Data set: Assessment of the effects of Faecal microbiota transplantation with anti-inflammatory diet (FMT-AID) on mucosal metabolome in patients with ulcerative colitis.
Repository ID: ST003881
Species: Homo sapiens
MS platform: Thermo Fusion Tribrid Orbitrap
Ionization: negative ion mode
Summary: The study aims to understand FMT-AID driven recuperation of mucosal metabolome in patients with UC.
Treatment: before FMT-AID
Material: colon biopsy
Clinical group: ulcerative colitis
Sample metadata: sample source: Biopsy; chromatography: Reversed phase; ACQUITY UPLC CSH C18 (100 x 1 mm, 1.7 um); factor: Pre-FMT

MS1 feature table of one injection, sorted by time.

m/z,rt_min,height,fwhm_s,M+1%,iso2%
193.077,8.30,4.1e4,9,-,-
189.113,8.30,3.5e4,14,-,-
458.984,8.30,2.9e4,18,-,-
224.012,8.30,2.2e4,9,-,-
317.115,8.30,1.9e4,18,-,-
607.036,8.30,1.9e4,9,-,-
241.108,8.30,1.8e4,44,-,-
147.045,8.30,1.6e4,12,-,-
221.082,8.30,1.5e4,18,-,-
181.014,8.30,1.3e4,71,-,-
428.991,8.30,1.1e4,7,-,-
260.992,8.30,1.1e4,11,-,-
183.005,8.30,9.8e3,11,-,-
297.244,8.30,7.8e3,14,-,-
471.061,8.33,1.1e5,9,27,-
179.035,8.33,1.0e5,14,12,-
390.996,8.33,9.6e4,16,15,-
340.982,8.33,7.4e4,12,13,40
539.049,8.33,4.6e4,9,-,-
370.000,8.33,4.2e4,9,-,-
625.131,8.33,4.1e4,7,-,-
321.979,8.33,4.1e4,11,-,-
338.981,8.33,3.5e4,11,-,-
193.766,8.33,3.5e4,7,-,-
383.979,8.33,3.5e4,11,-,-
545.066,8.33,3.3e4,11,-,-
77.039,8.33,3.1e4,9,-,-
489.034,8.33,3.1e4,7,-,-
379.984,8.33,3.1e4,9,-,-
147.009,8.33,2.8e4,9,-,-
379.009,8.33,2.6e4,9,-,-
432.181,8.33,2.6e4,12,-,-
333.046,8.33,2.6e4,11,-,-
239.057,8.33,2.5e4,9,-,-
305.065,8.33,2.3e4,12,-,-
346.984,8.33,2.2e4,11,-,-
193.346,8.33,2.2e4,9,-,-
119.050,8.33,2.0e4,9,-,-
353.009,8.33,2.0e4,11,-,-
307.031,8.33,1.9e4,11,-,-
303.027,8.33,1.9e4,11,-,-
277.012,8.33,1.8e4,12,-,-
433.961,8.33,1.7e4,9,-,-
318.997,8.33,1.6e4,12,-,-
527.061,8.33,1.6e4,7,-,-
307.167,8.33,1.6e4,9,-,-
693.118,8.33,1.4e4,7,-,-
319.130,8.33,1.4e4,11,-,-
291.028,8.33,1.3e4,7,-,-
313.000,8.33,1.3e4,11,-,-
387.239,8.33,1.2e4,7,-,-
427.095,8.33,1.2e4,7,-,-
301.031,8.33,1.1e4,9,-,-
68.996,8.33,1.0e4,78,-,-
174.993,8.33,1.0e4,7,-,-
926.428,8.33,9.8e3,9,-,-
205.035,8.33,9.5e3,62,-,-
167.108,8.33,9.5e3,9,-,-
193.020,8.36,1.0e5,7,19,-
193.057,8.36,9.1e4,12,-,-
251.009,8.36,8.7e4,11,15,36
608.240,8.36,5.6e4,11,41,-
289.166,8.36,5.6e4,9,-,-
192.339,8.36,4.9e4,9,-,-
422.176,8.36,4.9e4,7,-,-
231.124,8.36,4.1e4,11,-,-
197.082,8.36,3.0e4,18,-,-
332.969,8.36,2.4e4,11,-,-
192.756,8.36,2.0e4,11,-,-
329.124,8.36,1.9e4,12,-,-
312.980,8.36,1.3e4,11,-,-
487.034,8.36,1.2e4,7,-,-
293.976,8.36,1.2e4,9,-,-
407.007,8.36,1.1e4,64,-,-
452.967,8.36,1.1e4,11,-,-
90.997,8.36,1.1e4,12,-,-
347.061,8.36,1.0e4,12,-,-
406.969,8.36,9.2e3,9,-,-
91.235,8.36,9.1e3,16,-,-
90.773,8.36,8.8e3,14,-,-
193.082,8.38,9.0e4,7,-,-
397.013,8.38,4.3e4,18,-,-
193.060,8.38,3.0e4,11,-,-
287.150,8.38,2.3e4,11,-,-
400.191,8.38,1.8e4,7,-,-
365.182,8.38,1.5e4,11,-,-
153.092,8.38,1.3e4,14,-,-
287.023,8.38,1.3e4,7,-,-
387.109,8.41,1.1e5,9,18,-
125.097,8.41,4.1e4,7,-,-
91.013,8.41,4.0e4,14,-,-
277.067,8.41,3.7e4,7,-,-
271.050,8.41,3.3e4,9,-,-
337.123,8.41,2.6e4,11,-,-
207.030,8.41,2.3e4,28,-,-
431.229,8.41,1.9e4,9,-,-
191.035,8.41,1.2e4,9,-,-
610.256,8.44,5.6e4,9,30,-
267.546,8.44,1.3e4,83,-,-
358.224,8.44,9.9e3,12,-,-
